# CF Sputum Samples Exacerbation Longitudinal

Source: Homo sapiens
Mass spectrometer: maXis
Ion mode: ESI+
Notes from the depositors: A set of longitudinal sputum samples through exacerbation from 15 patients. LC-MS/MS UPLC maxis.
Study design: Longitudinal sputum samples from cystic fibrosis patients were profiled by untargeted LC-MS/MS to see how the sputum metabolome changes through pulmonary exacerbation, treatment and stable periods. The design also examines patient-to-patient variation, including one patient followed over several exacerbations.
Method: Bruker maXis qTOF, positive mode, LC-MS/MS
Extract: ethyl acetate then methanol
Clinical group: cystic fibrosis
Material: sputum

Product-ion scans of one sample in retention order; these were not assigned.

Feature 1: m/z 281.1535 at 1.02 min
|m/z|intensità|
|:---|:---|
|91.0554|152|
|107.0542|181|
|119.0501|719|
|136.0777|1000|
|140.9201|150|
|141.0264|138|
|156.9292|145|
|167.9203|156|
|180.9234|147|
|183.9164|147|
|191.9439|161|
|195.0111|147|
|200.9193|141|
|213.0583|161|
|213.9336|138|
|227.8907|268|
|230.9425|181|
|231.9070|147|
|235.9248|168|
|249.1425|136|
|262.9349|252|
|269.9284|172|

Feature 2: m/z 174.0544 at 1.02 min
|m/z|intensità|
|:---|:---|
|88.9592|129|
|97.9604|347|
|106.9634|216|
|107.9610|99|
|115.9693|164|
|116.9298|153|
|118.9335|129|
|120.9229|87|
|120.9382|80|
|128.0252|99|
|133.9820|139|
|134.9407|120|
|135.9421|131|
|136.9431|162|
|136.9837|134|
|138.9534|1000|
|139.0974|68|
|152.9581|108|
|156.9630|643|
|157.9680|141|
|158.9701|101|
|170.9756|181|

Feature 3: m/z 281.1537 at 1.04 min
|m/z|intensità|
|:---|:---|
|93.0599|360|
|110.0463|373|
|110.9710|360|
|119.0536|633|
|122.0724|404|
|131.0901|435|
|136.0773|1000|
|137.0815|410|
|164.9702|348|
|165.8917|354|
|174.8978|348|
|185.1072|379|
|185.9096|416|
|193.9149|416|
|221.1454|441|
|227.8887|360|
|233.9012|373|
|236.9040|354|
|242.9242|373|
|251.0592|404|
|263.9055|783|
|269.9214|838|

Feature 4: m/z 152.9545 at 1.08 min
|m/z|intensità|
|:---|:---|
|104.9071|249|
|108.9571|208|
|116.9318|847|
|124.0195|166|
|134.9440|344|
|134.9693|245|
|135.0410|249|
|135.1044|299|
|136.1095|249|
|138.0526|145|
|144.0439|232|
|152.9534|1000|

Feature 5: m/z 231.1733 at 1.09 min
|m/z|intensità|
|:---|:---|
|88.9554|593|
|97.9904|522|
|102.0084|611|
|121.9976|487|
|124.9743|1000|
|127.0879|593|
|132.9076|593|
|134.9392|460|
|138.9684|469|
|147.9346|558|
|165.9455|549|
|168.9249|496|
|171.0371|566|
|174.9662|558|
|174.9978|699|
|176.9038|487|
|181.9232|469|
|183.9555|558|
|190.9306|531|
|194.9115|752|
|197.9262|496|
|207.9303|513|

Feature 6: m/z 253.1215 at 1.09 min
|m/z|intensità|
|:---|:---|
|90.0493|307|
|103.0523|427|
|110.1277|289|
|116.9339|440|
|120.0821|803|
|133.0341|316|
|137.9450|335|
|145.9251|303|
|158.9292|298|
|166.0866|596|
|168.9742|303|
|176.9011|289|
|185.8987|358|
|190.9993|372|
|198.9256|1000|
|200.9281|610|
|216.9377|404|
|217.9376|385|
|228.0800|353|
|234.9460|793|
|236.9408|482|
|239.9373|293|

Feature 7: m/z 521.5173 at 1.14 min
|m/z|intensità|
|:---|:---|
|336.0388|587|
|354.3777|569|
|367.3713|550|
|371.8056|560|
|382.0795|605|
|391.8983|605|
|399.8254|642|
|402.3285|578|
|407.8481|789|
|425.4901|560|
|425.8461|670|
|432.4893|596|
|440.8065|550|
|442.4903|1000|
|443.8579|679|
|445.8685|670|
|451.4975|908|
|452.0081|596|
|453.4945|605|
|465.2414|550|
|480.5267|651|
|499.0258|707|

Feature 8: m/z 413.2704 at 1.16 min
|m/z|intensità|
|:---|:---|
|90.9429|612|
|134.9508|681|
|227.1642|526|
|244.0329|526|
|252.8807|569|
|253.8768|672|
|253.9275|561|
|261.8727|543|
|276.8671|655|
|284.8616|595|
|292.9070|854|
|316.8490|655|
|322.8511|612|
|326.8937|646|
|332.8664|845|
|349.9185|724|
|350.8746|715|
|352.8785|1000|
|368.8812|802|
|370.8857|948|
|402.9195|526|
|409.1916|535|

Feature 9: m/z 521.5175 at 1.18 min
|m/z|intensità|
|:---|:---|
|379.1713|354|
|388.9058|348|
|390.8195|337|
|395.4869|442|
|398.8511|332|
|404.9193|332|
|418.8372|365|
|424.4785|492|
|424.9668|321|
|425.8316|458|
|426.8435|370|
|436.8210|514|
|442.5214|343|
|448.7855|348|
|451.4950|895|
|461.2621|326|
|461.8136|321|
|498.4929|801|
|507.5005|1000|
|508.0255|790|
|509.5042|403|
|509.9894|365|

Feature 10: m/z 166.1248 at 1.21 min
|m/z|intensità|
|:---|:---|
|88.9506|350|
|91.0543|601|
|105.0886|365|
|106.9637|320|
|115.0567|1000|
|115.9713|310|
|116.9296|847|
|116.9640|325|
|117.0683|473|
|119.0773|330|
|124.9756|301|
|132.0822|705|
|133.0912|744|
|133.9830|498|
|134.9448|901|
|137.0163|276|
|140.9461|271|
|142.9840|286|
|152.9518|350|
|154.9608|286|
|156.9559|301|
|160.9056|325|

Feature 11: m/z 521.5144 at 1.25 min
|m/z|intensità|
|:---|:---|
|151.0321|522|
|264.0575|566|
|279.0902|558|
|287.0997|540|
|301.9075|575|
|340.9746|513|
|346.8799|566|
|395.4820|1000|
|401.8296|646|
|408.8293|602|
|413.0331|655|
|413.7089|540|
|422.0038|664|
|442.4948|814|
|442.6554|620|
|446.1754|549|
|462.8235|558|
|478.8224|593|
|480.4918|531|
|489.4935|540|
|498.5058|938|
|517.0203|602|

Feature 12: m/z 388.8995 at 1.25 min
|m/z|intensità|
|:---|:---|
|116.0682|611|
|197.0592|602|
|215.8883|602|
|219.1405|639|
|242.8808|713|
|245.8737|667|
|247.8844|602|
|248.1853|852|
|254.8832|621|
|254.9243|621|
|256.8892|704|
|264.9476|583|
|266.1541|602|
|274.1847|602|
|274.8924|944|
|276.8865|731|
|281.1320|593|
|294.9136|1000|
|312.8676|657|
|331.2187|657|
|351.8944|685|
|353.2247|750|

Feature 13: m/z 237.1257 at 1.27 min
|m/z|intensità|
|:---|:---|
|99.9863|200|
|107.0522|280|
|117.9605|227|
|120.0828|1000|
|121.0871|267|
|133.9101|193|
|143.9532|217|
|147.9201|217|
|148.9991|197|
|150.0651|223|
|155.9194|433|
|162.9595|243|
|168.9250|353|
|170.9356|197|
|173.9359|193|
|180.9377|193|
|201.9163|200|
|201.9503|220|
|202.9395|233|
|214.9332|220|
|218.9413|397|
|234.9375|197|

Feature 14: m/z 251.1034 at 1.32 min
|m/z|intensità|
|:---|:---|
|98.0121|214|
|98.9844|217|
|120.0840|235|
|129.1039|221|
|135.0456|225|
|160.9233|221|
|162.9163|225|
|162.9367|402|
|164.9344|214|
|184.9665|286|
|186.9315|297|
|195.9126|359|
|198.9309|312|
|200.9488|261|
|210.9314|217|
|212.9249|391|
|216.9333|1000|
|217.9254|246|
|221.9334|370|
|228.9524|228|
|234.9475|221|
|239.0870|221|

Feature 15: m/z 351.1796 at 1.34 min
|m/z|intensità|
|:---|:---|
|112.0765|444|
|132.1039|1000|
|152.0660|444|
|174.9767|424|
|176.9408|479|
|211.1453|458|
|215.0295|521|
|229.8779|417|
|230.9352|660|
|230.9594|410|
|239.9309|417|
|252.8789|444|
|267.8744|472|
|282.8599|451|
|290.9007|583|
|293.8734|410|
|294.8978|549|
|299.9009|424|
|316.3863|465|
|320.8909|576|
|325.8886|465|
|341.9050|472|

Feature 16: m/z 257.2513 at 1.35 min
|m/z|intensità|
|:---|:---|
|101.9521|411|
|106.9657|438|
|124.9810|459|
|134.9439|726|
|149.9140|445|
|176.8958|404|
|184.9665|425|
|188.9776|397|
|193.9287|431|
|194.9142|733|
|198.9203|945|
|199.9191|486|
|200.9245|740|
|203.9292|521|
|218.9396|1000|
|221.9423|397|
|234.9405|726|
|236.9468|884|
|238.9516|740|
|250.8921|500|
|252.9530|637|
|254.9624|438|

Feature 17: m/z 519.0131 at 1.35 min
|m/z|intensità|
|:---|:---|
|329.9124|523|
|332.1030|570|
|334.0280|492|
|339.3962|484|
|346.9688|656|
|350.3505|477|
|387.2122|508|
|395.4840|531|
|396.8662|617|
|397.3184|477|
|424.3907|492|
|424.4747|469|
|425.8432|523|
|426.3280|508|
|428.8556|516|
|433.4956|945|
|442.4879|539|
|451.5013|820|
|452.0039|516|
|480.4890|555|
|498.4982|1000|
|499.0110|461|

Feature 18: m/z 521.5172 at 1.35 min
|m/z|intensità|
|:---|:---|
|135.0109|447|
|361.1799|418|
|386.4724|447|
|398.4577|382|
|404.4910|694|
|424.4836|382|
|429.2094|412|
|436.7254|406|
|437.9198|388|
|440.8525|400|
|443.0030|465|
|444.4760|424|
|451.5032|1000|
|456.8148|494|
|480.4856|665|
|492.5457|382|
|496.8217|553|
|498.4973|735|
|498.9888|394|
|499.5090|424|
|500.8087|388|
|509.0101|459|

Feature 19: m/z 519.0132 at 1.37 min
|m/z|intensità|
|:---|:---|
|228.9284|624|
|336.9113|667|
|344.0723|624|
|364.1892|807|
|372.8425|677|
|380.8667|839|
|383.3487|634|
|400.9086|699|
|402.3644|764|
|404.4990|774|
|408.8133|688|
|420.8149|709|
|424.4826|1000|
|424.9816|699|
|425.1782|709|
|442.9849|656|
|443.8579|699|
|451.4835|742|
|480.4887|677|
|505.8630|764|
|507.5042|914|
|510.0209|667|

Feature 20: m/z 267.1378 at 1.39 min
|m/z|intensità|
|:---|:---|
|98.9768|182|
|120.0825|1000|
|121.0871|194|
|130.0845|209|
|134.9392|194|
|136.0419|182|
|143.0496|191|
|152.9538|191|
|159.0605|200|
|161.9044|206|
|164.9267|191|
|171.1100|200|
|189.9035|233|
|201.9220|182|
|201.9418|203|
|209.9382|194|
|221.9309|379|
|230.9396|182|
|232.9295|203|
|236.9512|221|
|238.9490|215|
|240.0697|212|

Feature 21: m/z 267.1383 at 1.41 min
|m/z|intensità|
|:---|:---|
|107.0501|374|
|120.0831|950|
|121.0876|357|
|129.1005|670|
|132.0809|397|
|134.9444|1000|
|151.9727|419|
|152.0120|408|
|152.9532|402|
|171.0710|346|
|177.0785|369|
|182.9232|374|
|183.9339|363|
|191.9880|374|
|200.9258|715|
|203.9150|397|
|212.9218|486|
|213.9219|380|
|216.9520|643|
|230.9313|352|
|239.9432|402|
|240.9328|397|

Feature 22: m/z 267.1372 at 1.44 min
|m/z|intensità|
|:---|:---|
|110.0749|800|
|117.9281|444|
|120.0802|1000|
|121.0827|548|
|125.9731|533|
|132.0809|444|
|155.0203|511|
|155.0600|467|
|161.0546|563|
|172.8848|533|
|180.1132|504|
|182.9232|489|
|189.0789|519|
|198.9477|541|
|200.9355|489|
|218.9417|696|
|221.9320|481|
|236.9048|481|
|236.9522|637|
|238.9024|481|
|241.2305|563|
|254.9560|563|

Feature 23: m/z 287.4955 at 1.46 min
|m/z|intensità|
|:---|:---|
|110.0710|350|
|116.0039|418|
|127.0857|350|
|144.0010|412|
|147.1176|356|
|174.0959|412|
|175.9337|418|
|183.0201|333|
|183.1359|373|
|202.9563|345|
|204.9451|356|
|209.9469|424|
|212.9421|458|
|221.8741|475|
|230.1374|350|
|241.1316|362|
|244.1355|396|
|244.9516|350|
|251.1822|367|
|264.9160|1000|
|268.2687|339|
|280.9419|785|

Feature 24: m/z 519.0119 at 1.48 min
|m/z|intensità|
|:---|:---|
|130.0622|475|
|366.8679|517|
|388.9019|517|
|389.8208|567|
|394.1314|533|
|394.2934|592|
|420.8313|550|
|424.0710|517|
|429.8445|525|
|440.8776|475|
|440.9779|542|
|442.4795|492|
|442.5071|675|
|449.8402|492|
|451.5105|1000|
|459.9764|492|
|460.5229|483|
|480.4879|475|
|480.5053|533|
|507.5082|975|
|517.2556|483|
|517.2982|550|

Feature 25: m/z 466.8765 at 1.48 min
|m/z|intensità|
|:---|:---|
|110.0734|360|
|130.0531|327|
|267.0640|403|
|291.0825|318|
|292.9200|502|
|299.0854|318|
|318.9260|322|
|323.0585|417|
|326.8074|327|
|339.1873|318|
|341.1033|327|
|352.8791|498|
|354.7075|351|
|359.1064|322|
|360.0876|308|
|365.8813|308|
|368.8528|303|
|368.9010|412|
|370.8871|1000|
|389.9073|308|
|448.4568|332|
|465.2157|318|

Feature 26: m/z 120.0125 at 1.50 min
|m/z|intensità|
|:---|:---|
|106.4538|165|
|116.9350|1000|

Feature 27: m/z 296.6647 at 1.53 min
|m/z|intensità|
|:---|:---|
|97.0432|489|
|103.0563|474|
|107.0522|556|
|120.0802|1000|
|129.1016|808|
|130.0869|511|
|166.0885|726|
|183.1174|496|
|187.0755|556|
|228.9013|481|
|230.9285|526|
|231.9373|526|
|234.9046|467|
|234.9538|511|
|255.0450|489|
|260.9086|792|
|268.9047|511|
|268.9406|771|
|269.9272|489|
|270.9221|474|
|279.1833|504|
|286.9446|474|

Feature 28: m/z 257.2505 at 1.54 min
|m/z|intensità|
|:---|:---|
|101.9537|658|
|115.9653|558|
|128.0050|500|
|142.9849|817|
|154.9584|558|
|158.9348|500|
|159.0078|525|
|195.9126|517|
|198.9288|1000|
|200.9258|725|
|202.9357|500|
|212.9247|758|
|218.9340|958|
|220.0548|600|
|234.9393|958|
|236.9450|800|
|237.9467|508|
|238.9301|525|
|239.9463|592|
|244.9415|608|
|248.2229|542|
|254.9527|500|

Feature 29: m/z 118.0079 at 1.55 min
|m/z|intensità|
|:---|:---|
|113.9595|1000|

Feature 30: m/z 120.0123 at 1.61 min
|m/z|intensità|
|:---|:---|
|116.9317|1000|

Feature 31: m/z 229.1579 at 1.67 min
|m/z|intensità|
|:---|:---|
|98.0653|607|
|110.0713|461|
|116.0727|539|
|122.9513|1000|
|129.0947|513|
|134.9508|530|
|138.9637|487|
|157.9755|453|
|167.9229|461|
|168.9276|581|
|168.9742|513|
|170.9747|453|
|173.9274|513|
|175.9363|530|
|176.9892|504|
|184.0326|470|
|196.9307|461|
|200.9505|598|
|201.9433|624|
|212.9276|983|
|217.9401|504|
|221.9275|641|

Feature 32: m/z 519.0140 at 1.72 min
|m/z|intensità|
|:---|:---|
|300.9090|260|
|314.2059|260|
|337.2694|317|
|353.1387|260|
|364.8352|308|
|371.8824|375|
|395.4832|341|
|408.8575|389|
|413.7939|317|
|420.8272|303|
|422.8219|336|
|437.8407|346|
|442.4953|515|
|446.8777|264|
|448.3472|279|
|451.4910|1000|
|452.0124|317|
|479.8551|312|
|481.6617|269|
|497.8691|346|
|498.5005|692|
|505.7153|264|

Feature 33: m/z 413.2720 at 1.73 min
|m/z|intensità|
|:---|:---|
|181.0572|603|
|270.8926|476|
|302.8869|707|
|307.8915|484|
|315.2368|476|
|316.8553|524|
|317.8606|524|
|321.3723|635|
|321.8756|484|
|332.8615|857|
|334.8594|508|
|335.8768|484|
|339.3962|508|
|341.8866|492|
|348.3567|532|
|350.8773|571|
|352.8704|714|
|366.2354|603|
|370.8988|802|
|371.8891|1000|
|388.8649|484|
|388.9007|881|

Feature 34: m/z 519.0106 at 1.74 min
|m/z|intensità|
|:---|:---|
|347.8925|375|
|360.3672|419|
|368.2110|394|
|380.2921|369|
|389.7226|400|
|395.8757|400|
|405.0115|394|
|405.2118|456|
|416.1290|344|
|424.4752|394|
|425.8577|406|
|428.8590|406|
|433.4957|375|
|434.8185|363|
|437.2163|488|
|440.8860|350|
|451.4940|575|
|454.7244|444|
|466.8698|400|
|480.4768|481|
|488.5215|356|
|507.5064|1000|

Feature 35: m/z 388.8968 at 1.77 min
|m/z|intensità|
|:---|:---|
|129.1039|684|
|132.1038|405|
|148.0605|462|
|149.0233|1000|
|181.0813|424|
|197.1318|525|
|206.8985|557|
|224.8902|424|
|269.9239|449|
|292.9094|418|
|294.9012|614|
|300.9055|462|
|311.8749|500|
|316.3863|437|
|316.8589|411|
|318.8691|532|
|329.8888|513|
|344.2458|449|
|352.8709|620|
|353.1798|430|
|354.8932|437|
|370.8941|633|

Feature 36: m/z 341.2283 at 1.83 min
|m/z|intensità|
|:---|:---|
|110.0737|1000|
|171.1256|423|
|186.8986|423|
|197.9486|417|
|212.9160|442|
|221.9334|442|
|226.9153|654|
|233.1057|615|
|243.0701|436|
|245.8706|423|
|246.9046|442|
|248.9258|417|
|274.2137|705|
|276.1703|417|
|284.8852|417|
|296.9117|461|
|297.7996|429|
|302.9146|494|
|313.2154|603|
|329.8943|449|
|331.2078|474|
|332.7134|974|

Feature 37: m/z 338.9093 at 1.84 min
|m/z|intensità|
|:---|:---|
|110.0726|1000|
|161.0647|585|
|174.9925|613|
|194.0590|694|
|212.9516|676|
|231.9283|577|
|253.1606|577|
|254.8862|703|
|260.9171|604|
|261.1453|585|
|263.0883|595|
|263.1819|585|
|274.8969|604|
|289.9054|613|
|291.9131|604|
|300.9132|703|
|301.0367|648|
|305.8625|874|
|308.9121|919|
|324.7993|694|
|328.8758|676|
|337.2863|676|

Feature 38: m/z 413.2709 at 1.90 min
|m/z|intensità|
|:---|:---|
|237.1032|485|
|246.9828|448|
|253.0561|448|
|280.8551|427|
|295.8932|427|
|315.8378|537|
|316.8513|676|
|320.9117|544|
|332.8679|706|
|338.3594|441|
|341.2525|419|
|351.0288|448|
|351.8944|500|
|354.9137|493|
|359.2498|404|
|359.8611|654|
|368.0162|412|
|370.8886|1000|
|374.8357|434|
|386.9068|412|
|393.3731|419|
|411.1949|493|

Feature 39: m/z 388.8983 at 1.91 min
|m/z|intensità|
|:---|:---|
|111.1178|201|
|145.0681|204|
|149.0250|1000|
|167.0832|316|
|206.8899|208|
|217.9577|201|
|242.9057|275|
|246.9046|214|
|256.8982|208|
|282.8958|214|
|282.9503|211|
|288.0515|249|
|290.9025|214|
|294.9008|307|
|310.0464|201|
|331.8999|227|
|343.3639|211|
|350.8831|224|
|352.8704|230|
|354.8834|348|
|357.6635|220|
|370.8862|252|

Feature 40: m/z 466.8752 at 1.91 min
|m/z|intensità|
|:---|:---|
|282.8599|245|
|284.0460|260|
|294.8944|223|
|295.8897|231|
|299.9017|227|
|310.8354|223|
|315.1874|238|
|316.8571|370|
|318.9011|370|
|320.3456|267|
|325.0146|308|
|334.8680|388|
|341.2380|363|
|352.8735|472|
|355.4012|286|
|357.2232|231|
|364.8629|242|
|370.8868|1000|
|384.8856|245|
|409.8400|227|
|416.3483|308|
|428.8541|439|

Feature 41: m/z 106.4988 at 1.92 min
|m/z|intensità|
|:---|:---|
|97.9963|1000|

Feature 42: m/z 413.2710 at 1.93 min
|m/z|intensità|
|:---|:---|
|145.0681|418|
|240.8783|425|
|256.0981|411|
|266.1606|431|
|276.9059|466|
|277.0194|500|
|294.9012|445|
|303.8679|473|
|305.8381|438|
|306.8588|418|
|313.8744|459|
|316.8522|904|
|316.8826|466|
|320.8909|445|
|325.8726|541|
|332.8676|473|
|334.8646|842|
|349.8627|425|
|359.8611|452|
|366.8680|438|
|370.8899|1000|
|386.8246|431|

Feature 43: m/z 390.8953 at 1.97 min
|m/z|intensità|
|:---|:---|
|141.0690|302|
|149.0254|1000|
|168.0467|302|
|197.1279|312|
|200.0542|298|
|201.0096|302|
|216.1253|317|
|252.9295|371|
|258.8849|444|
|262.9366|356|
|271.0597|351|
|276.8928|307|
|280.0419|317|
|291.8673|312|
|297.8855|351|
|306.0261|332|
|312.1948|356|
|312.8773|342|
|322.0327|337|
|326.3542|356|
|326.9189|332|
|327.8912|322|

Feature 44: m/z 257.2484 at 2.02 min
|m/z|intensità|
|:---|:---|
|95.0656|294|
|115.9675|256|
|124.0372|273|
|133.9773|281|
|134.9419|378|
|163.9632|298|
|182.9313|307|
|185.9100|302|
|197.0201|281|
|198.9225|403|
|200.9290|416|
|214.9069|277|
|216.9349|365|
|218.9422|529|
|222.9337|265|
|223.8975|294|
|232.8961|273|
|234.9457|542|
|235.9462|281|
|236.9493|1000|
|237.2166|290|
|252.9548|445|

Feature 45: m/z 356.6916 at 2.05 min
|m/z|intensità|
|:---|:---|
|172.0798|667|
|201.1225|577|
|212.9230|648|
|228.9043|567|
|230.9212|928|
|245.9424|613|
|248.9417|631|
|263.9056|1000|
|269.9174|802|
|270.9319|658|
|277.0559|577|
|284.1563|622|
|291.9013|667|
|297.9782|658|
|301.9801|585|
|305.1807|613|
|305.9426|631|
|318.8976|640|
|326.3686|667|
|329.8835|613|
|337.1963|667|
|354.2990|595|

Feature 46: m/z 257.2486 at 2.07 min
|m/z|intensità|
|:---|:---|
|96.0186|340|
|97.9589|650|
|111.0800|290|
|134.9947|355|
|136.0164|320|
|140.0874|320|
|166.9032|335|
|171.0033|310|
|176.9038|300|
|182.9151|305|
|186.8361|375|
|197.9304|335|
|198.9311|630|
|200.9279|520|
|201.9220|545|
|216.9317|535|
|217.9372|305|
|218.9394|1000|
|234.9492|370|
|234.9934|320|
|236.9476|515|
|252.9499|325|

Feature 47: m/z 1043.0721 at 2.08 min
|m/z|intensità|
|:---|:---|
|71.9461|48|
|122.0583|468|
|644.0140|310|
|779.1241|317|
|782.4996|310|
|783.5634|222|
|855.2995|428|
|861.9125|405|
|870.6989|246|
|893.2287|389|
|920.5815|341|
|933.2692|317|
|944.0184|1000|
|944.9973|222|
|945.3705|230|
|948.0465|79|
|948.1813|87|
|948.3652|262|
|958.6649|317|
|992.9431|262|
|1005.9822|405|
|1023.9669|230|

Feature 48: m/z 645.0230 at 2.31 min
|m/z|intensità|
|:---|:---|
|295.1337|326|
|317.1549|408|
|324.3942|469|
|354.8837|622|
|364.3108|377|
|368.8719|520|
|406.9041|357|
|422.8465|694|
|456.8488|337|
|459.4601|918|
|465.8813|357|
|485.7717|449|
|486.9041|582|
|510.8303|408|
|517.4005|1000|
|525.0746|398|
|532.8237|582|
|536.5374|582|
|536.8002|582|
|572.7967|347|
|587.0834|347|
|645.0144|429|

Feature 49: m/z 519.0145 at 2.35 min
|m/z|intensità|
|:---|:---|
|244.0422|517|
|314.2341|675|
|345.2805|550|
|390.3082|525|
|395.4831|558|
|396.1886|642|
|398.1400|550|
|407.8280|533|
|411.8045|517|
|416.8317|558|
|424.4850|933|
|441.9899|550|
|442.4891|967|
|448.6886|567|
|451.5029|1000|
|451.9955|792|
|455.9518|608|
|473.9271|742|
|498.5003|767|
|507.5080|858|
|508.0161|700|
|517.2935|808|

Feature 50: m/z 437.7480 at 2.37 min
|m/z|intensità|
|:---|:---|
|106.0497|559|
|127.0859|1000|
|155.0839|784|
|219.2171|559|
|244.1260|595|
|277.9012|577|
|291.9149|559|
|310.3654|640|
|329.0887|685|
|331.2245|541|
|340.4053|549|
|343.1537|549|
|345.3582|648|
|348.8621|549|
|353.8684|631|
|360.7073|559|
|360.8717|541|
|367.8521|541|
|380.2342|577|
|386.3863|729|
|394.8389|729|
|408.8622|622|

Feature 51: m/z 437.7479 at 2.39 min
|m/z|intensità|
|:---|:---|
|127.0892|966|
|155.0853|993|
|156.0846|1000|
|195.1156|510|
|266.1866|524|
|269.9272|490|
|271.0957|476|
|281.0987|605|
|283.1773|592|
|289.1232|469|
|299.8983|469|
|301.1196|483|
|312.1702|469|
|312.6828|544|
|351.8646|510|
|355.8854|558|
|358.8123|503|
|360.2047|578|
|371.8901|476|
|376.3824|619|
|380.2302|497|
|430.2160|476|

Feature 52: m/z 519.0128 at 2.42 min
|m/z|intensità|
|:---|:---|
|217.0919|688|
|319.1464|569|
|353.1499|633|
|377.1434|542|
|378.8575|542|
|386.9773|523|
|410.3962|596|
|411.8368|542|
|420.2028|596|
|424.4776|615|
|436.9750|670|
|442.4853|1000|
|451.5003|981|
|452.3552|670|
|475.3188|587|
|490.1636|569|
|491.1863|569|
|493.2395|542|
|498.9933|780|
|499.8071|542|
|507.5084|881|
|510.1648|550|

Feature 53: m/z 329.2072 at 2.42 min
|m/z|intensità|
|:---|:---|
|129.1039|1000|
|136.0164|545|
|189.0187|573|
|197.0927|545|
|201.0830|591|
|203.9576|646|
|216.9013|627|
|222.9277|582|
|232.9417|655|
|235.9035|627|
|239.9248|718|
|252.9302|545|
|263.9030|646|
|265.9092|991|
|271.8663|609|
|274.0891|627|
|276.9155|836|
|294.9251|609|
|296.8814|636|
|297.8933|618|
|320.8730|600|
|327.2645|563|

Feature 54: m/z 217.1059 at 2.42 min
|m/z|intensità|
|:---|:---|
|120.0818|407|
|125.9865|467|
|129.1061|453|
|134.9423|387|
|138.9754|427|
|152.9542|1000|
|162.9621|387|
|163.0942|487|
|164.9261|520|
|174.9346|520|
|174.9723|640|
|176.9388|480|
|178.9133|447|
|178.9505|473|
|185.0098|413|
|186.9830|393|
|190.9443|467|
|191.9467|460|
|199.9975|860|
|200.9588|473|
|209.9902|433|
|210.9343|447|

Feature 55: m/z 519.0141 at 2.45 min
|m/z|intensità|
|:---|:---|
|258.0414|696|
|339.2056|750|
|341.1768|663|
|349.8478|630|
|381.2281|717|
|385.6590|630|
|395.9905|707|
|406.3223|717|
|424.4846|826|
|427.3437|652|
|442.4712|728|
|442.4991|1000|
|442.9821|696|
|451.4830|707|
|451.9896|696|
|453.3929|641|
|463.1619|652|
|488.6886|761|
|488.9835|783|
|499.0021|707|
|499.2289|717|
|508.0158|641|

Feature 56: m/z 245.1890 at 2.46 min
|m/z|intensità|
|:---|:---|
|101.9481|425|
|114.0955|433|
|123.0131|504|
|132.9285|409|
|133.9769|512|
|146.0626|472|
|155.9236|575|
|158.0606|457|
|159.9528|417|
|162.9443|512|
|166.9881|457|
|172.9189|465|
|182.9663|536|
|198.9326|536|
|204.9286|575|
|208.9158|409|
|212.9179|504|
|222.9188|520|
|230.9352|1000|
|231.9434|472|
|239.9371|457|
|240.0419|417|

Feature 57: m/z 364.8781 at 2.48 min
|m/z|intensità|
|:---|:---|
|129.1039|597|
|131.0864|178|
|141.1018|292|
|147.1143|359|
|155.1170|186|
|169.0992|403|
|199.1098|682|
|200.1175|291|
|200.1406|246|
|216.1317|176|
|226.1591|344|
|227.1033|309|
|244.1682|1000|
|245.1765|326|
|252.1355|280|
|253.1195|166|
|282.0638|198|
|287.1740|174|
|297.1935|215|
|315.2096|344|
|320.9007|178|
|324.1600|191|

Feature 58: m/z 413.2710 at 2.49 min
|m/z|intensità|
|:---|:---|
|240.1313|398|
|253.0625|403|
|274.8950|464|
|276.9068|387|
|292.9128|420|
|301.1437|890|
|303.1987|381|
|317.1479|387|
|320.8873|420|
|323.8567|381|
|327.8840|414|
|329.8833|387|
|332.8599|597|
|341.9124|414|
|349.8292|409|
|350.8424|403|
|352.8712|448|
|370.8846|790|
|371.8874|530|
|375.2019|470|
|389.8916|464|
|413.2767|1000|

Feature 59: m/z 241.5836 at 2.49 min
|m/z|intensità|
|:---|:---|
|128.0365|544|
|129.1107|478|
|146.9149|544|
|146.9969|779|
|153.9616|522|
|155.1194|522|
|156.1150|478|
|168.0746|787|
|169.9457|493|
|174.0828|448|
|180.9555|478|
|183.0820|493|
|191.0761|463|
|200.0871|1000|
|202.9612|684|
|211.0788|544|
|217.9577|507|
|228.0259|485|
|230.9352|478|
|230.9594|471|
|239.1455|456|
|239.9433|500|

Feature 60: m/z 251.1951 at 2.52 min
|m/z|intensità|
|:---|:---|
|100.1177|217|
|102.1049|201|
|123.1213|239|
|125.0678|201|
|129.1018|1000|
|129.1288|318|
|130.0872|201|
|134.9392|211|
|137.1118|230|
|149.0137|355|
|160.0887|204|
|170.0236|208|
|171.9989|217|
|175.1242|192|
|186.1240|226|
|194.9150|245|
|200.9588|211|
|210.8505|223|
|216.9384|371|
|233.9664|220|
|234.9527|459|
|244.9291|220|

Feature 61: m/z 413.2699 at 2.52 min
|m/z|intensità|
|:---|:---|
|62.9453|436|
|162.0893|327|
|164.9242|313|
|183.1278|341|
|197.0899|346|
|221.0301|332|
|249.8687|336|
|256.8842|407|
|260.0883|313|
|294.1259|332|
|295.1939|318|
|310.9224|517|
|316.8493|370|
|317.1230|341|
|334.8571|635|
|341.8646|322|
|352.8757|474|
|353.1985|322|
|370.8850|1000|
|372.8640|341|
|372.8908|412|
|388.9030|351|

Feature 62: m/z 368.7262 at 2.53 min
|m/z|intensità|
|:---|:---|
|110.0727|211|
|115.0850|114|
|129.1028|1000|
|131.0829|160|
|147.1141|93|
|159.1132|126|
|178.0731|123|
|183.1133|143|
|200.1439|137|
|209.1255|107|
|225.0873|96|
|226.1599|472|
|236.1553|103|
|244.1668|199|
|245.1674|117|
|276.1093|101|
|297.1977|188|
|300.8986|94|
|309.6821|96|
|323.2183|114|
|340.2347|122|
|356.2083|98|

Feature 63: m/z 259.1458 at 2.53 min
|m/z|intensità|
|:---|:---|
|110.0713|438|
|124.9741|665|
|130.0680|552|
|130.0872|510|
|132.0820|1000|
|133.9838|387|
|136.9441|376|
|142.9839|387|
|144.0793|428|
|159.0924|820|
|170.0627|809|
|186.1147|428|
|198.9288|366|
|214.9419|366|
|218.9402|619|
|226.1590|387|
|230.9327|748|
|234.9559|598|
|244.1694|479|
|245.0662|366|
|253.1585|490|
|254.9558|479|
